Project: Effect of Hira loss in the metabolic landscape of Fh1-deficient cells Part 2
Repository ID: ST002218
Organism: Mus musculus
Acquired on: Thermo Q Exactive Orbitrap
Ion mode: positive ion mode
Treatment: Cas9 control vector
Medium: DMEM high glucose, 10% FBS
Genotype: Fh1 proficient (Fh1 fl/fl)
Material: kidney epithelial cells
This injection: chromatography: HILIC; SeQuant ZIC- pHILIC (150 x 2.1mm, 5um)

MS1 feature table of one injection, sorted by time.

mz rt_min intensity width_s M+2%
377.174 4.94 1.2e5 6 -
102.037 4.96 8.4e5 13 -
146.027 4.96 6.9e5 23 -
134.031 4.96 5.5e5 15 -
166.053 4.96 5.3e5 18 -
213.094 4.96 4.0e5 119 -
120.048 4.96 2.7e5 14 -
118.032 4.96 2.5e5 8 -
188.035 4.96 2.1e5 11 -
462.227 4.96 1.7e5 14 -
108.081 4.96 1.2e5 23 -
250.051 4.98 1.2e6 72 -
532.268 4.98 5.0e5 16 -
150.009 4.98 4.3e5 11 -
246.108 4.98 3.4e5 25 -
194.022 4.98 3.1e5 24 -
105.037 4.98 2.6e5 15 -
394.189 4.98 2.5e5 42 -
340.122 4.98 2.5e5 19 -
505.221 4.98 2.2e5 14 -
193.134 4.98 2.1e5 5 -
405.189 4.98 1.6e5 8 -
132.990 4.98 1.6e5 8 -
150.112 4.98 1.5e5 11 -
472.209 4.98 1.3e5 6 -
268.090 4.98 1.3e5 19 -
354.132 4.98 1.2e5 15 -
361.146 5.00 1.3e6 18 9
388.189 5.00 9.1e5 19 -
212.087 5.00 6.1e5 54 -
133.028 5.00 4.0e5 9 -
150.107 5.00 2.6e5 5 -
550.708 5.00 2.4e5 14 -
496.221 5.00 2.0e5 14 -
150.083 5.00 1.8e5 15 -
212.012 5.00 1.5e5 37 -
120.065 5.00 1.3e5 8 -
205.082 5.02 3.5e5 25 -
152.065 5.02 1.6e5 16 -
210.112 5.02 1.2e5 20 -
